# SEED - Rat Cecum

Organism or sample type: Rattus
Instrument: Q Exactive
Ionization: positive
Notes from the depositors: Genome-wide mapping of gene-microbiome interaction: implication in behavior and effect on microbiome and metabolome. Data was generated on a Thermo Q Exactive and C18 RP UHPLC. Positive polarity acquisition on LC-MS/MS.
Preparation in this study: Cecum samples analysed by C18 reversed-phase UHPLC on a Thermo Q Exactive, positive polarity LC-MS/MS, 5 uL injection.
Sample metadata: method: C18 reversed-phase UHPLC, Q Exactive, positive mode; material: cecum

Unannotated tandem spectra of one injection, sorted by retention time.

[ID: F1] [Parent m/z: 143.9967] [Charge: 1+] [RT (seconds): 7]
84.9597 100; 97.0074 6; 102.9482 5; 102.9702 17
120.0236 23; 120.9808 7; 121.9660 3; 122.0192 24

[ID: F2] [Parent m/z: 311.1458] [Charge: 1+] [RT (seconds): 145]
211.1443 17; 311.1441 100

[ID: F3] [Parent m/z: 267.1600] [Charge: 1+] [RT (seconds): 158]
79.9247 5; 84.0809 7; 91.8750 5; 142.9877 5
157.0605 10; 213.0224 6; 267.1563 100

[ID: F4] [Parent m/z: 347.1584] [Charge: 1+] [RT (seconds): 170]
69.0966 9; 75.0978 10; 84.0810 12; 86.0969 11
91.0535 9; 204.0633 20; 247.1467 11; 336.1331 12
347.1573 100

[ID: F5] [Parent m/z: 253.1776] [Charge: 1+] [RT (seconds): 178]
69.0580 6; 99.0291 9; 169.9276 8; 253.1774 100

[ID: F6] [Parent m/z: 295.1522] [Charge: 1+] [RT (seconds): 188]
83.0504 7; 169.1053 9; 180.0371 7; 206.1169 11
295.1507 100

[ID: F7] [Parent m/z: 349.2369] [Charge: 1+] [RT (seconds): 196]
64.9669 5; 76.0448 6; 79.0545 7; 81.0699 12
83.9180 6; 93.0700 7; 95.0853 7; 96.9348 6
105.0699 12; 107.0858 11; 121.1018 10; 145.1011 9
159.1171 9; 219.1410 7; 267.2105 13; 285.2208 12
295.2054 11; 313.2145 9; 349.2402 100

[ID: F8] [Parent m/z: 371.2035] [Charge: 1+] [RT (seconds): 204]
86.0969 4; 139.1753 4; 258.9412 4; 371.2017 100

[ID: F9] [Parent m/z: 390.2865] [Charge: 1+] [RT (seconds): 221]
86.0601 20; 104.0705 100; 204.1594 11; 390.2843 16

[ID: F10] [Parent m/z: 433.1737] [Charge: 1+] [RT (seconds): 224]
68.9416 6; 110.0535 6; 264.7248 6; 433.1684 100

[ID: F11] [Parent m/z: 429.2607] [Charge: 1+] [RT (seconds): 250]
76.0394 8; 85.0648 7; 93.0695 9; 95.0857 7
98.0818 5; 107.0855 11; 119.0856 10; 133.1008 6
185.1314 7; 213.8519 7; 429.2562 100

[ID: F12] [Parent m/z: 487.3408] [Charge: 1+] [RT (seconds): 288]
81.0699 49; 95.0855 100; 107.0853 42; 109.1011 47
119.0854 78; 131.8638 46; 145.1019 50; 173.1325 62
175.1486 72; 187.1476 70; 189.1633 81; 189.7752 43
233.1549 60; 238.9333 45; 259.8406 44; 415.1970 51
475.9933 54

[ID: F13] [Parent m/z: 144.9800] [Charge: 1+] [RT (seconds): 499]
62.9294 20; 103.9555 12; 120.9644 4; 121.9661 100
144.9820 4

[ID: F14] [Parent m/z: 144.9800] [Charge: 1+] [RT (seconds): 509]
62.9294 22; 103.9555 14; 120.9648 3; 121.9660 100
144.9818 5

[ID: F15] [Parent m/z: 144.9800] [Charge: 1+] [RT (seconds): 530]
62.9294 18; 103.9555 13; 121.9660 100; 144.9819 4

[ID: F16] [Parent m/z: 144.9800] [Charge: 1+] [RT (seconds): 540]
62.9294 20; 103.9555 12; 120.9650 4; 121.9660 100
144.9822 4

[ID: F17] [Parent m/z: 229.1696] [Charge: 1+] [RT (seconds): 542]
50.0392 4; 229.1693 100

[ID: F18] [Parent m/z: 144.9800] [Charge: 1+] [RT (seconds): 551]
62.9295 22; 103.9556 14; 120.9649 4; 121.9661 100
144.9822 4

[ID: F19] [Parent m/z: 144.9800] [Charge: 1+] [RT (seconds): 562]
62.9295 19; 103.9555 14; 120.9651 4; 121.9661 100
144.9819 4

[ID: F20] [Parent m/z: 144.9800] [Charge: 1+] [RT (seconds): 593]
62.9294 21; 103.9555 13; 121.9661 100; 144.9820 4

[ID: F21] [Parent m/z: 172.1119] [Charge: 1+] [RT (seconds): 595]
59.8927 2; 72.0446 11; 89.0709 12; 116.9719 8
172.1121 100

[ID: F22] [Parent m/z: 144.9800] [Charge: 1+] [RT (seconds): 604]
62.9294 21; 103.9556 14; 121.9660 100

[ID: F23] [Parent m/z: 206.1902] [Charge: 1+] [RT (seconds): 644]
95.0118 4; 115.9640 82; 133.9746 25; 184.0011 9
206.1902 100

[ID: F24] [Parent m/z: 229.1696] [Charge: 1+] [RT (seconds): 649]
174.9840 9; 213.1107 9; 229.1696 100

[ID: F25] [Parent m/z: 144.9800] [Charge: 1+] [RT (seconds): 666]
62.9295 20; 103.9556 14; 121.9660 100; 144.9820 3

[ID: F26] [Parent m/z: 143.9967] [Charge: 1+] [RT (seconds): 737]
62.9295 6; 78.9973 3; 84.9598 100; 97.0077 12
102.0132 4; 102.9481 4; 102.9702 18; 103.9555 4
120.0236 41; 120.9653 6; 120.9810 5; 121.9661 28
122.0192 63

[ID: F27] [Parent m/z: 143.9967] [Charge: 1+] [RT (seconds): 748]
83.9298 5; 84.9598 100; 97.0077 9; 102.9483 7
102.9704 21; 119.9510 5; 120.0235 26; 120.9810 6
121.9659 8; 122.0192 45
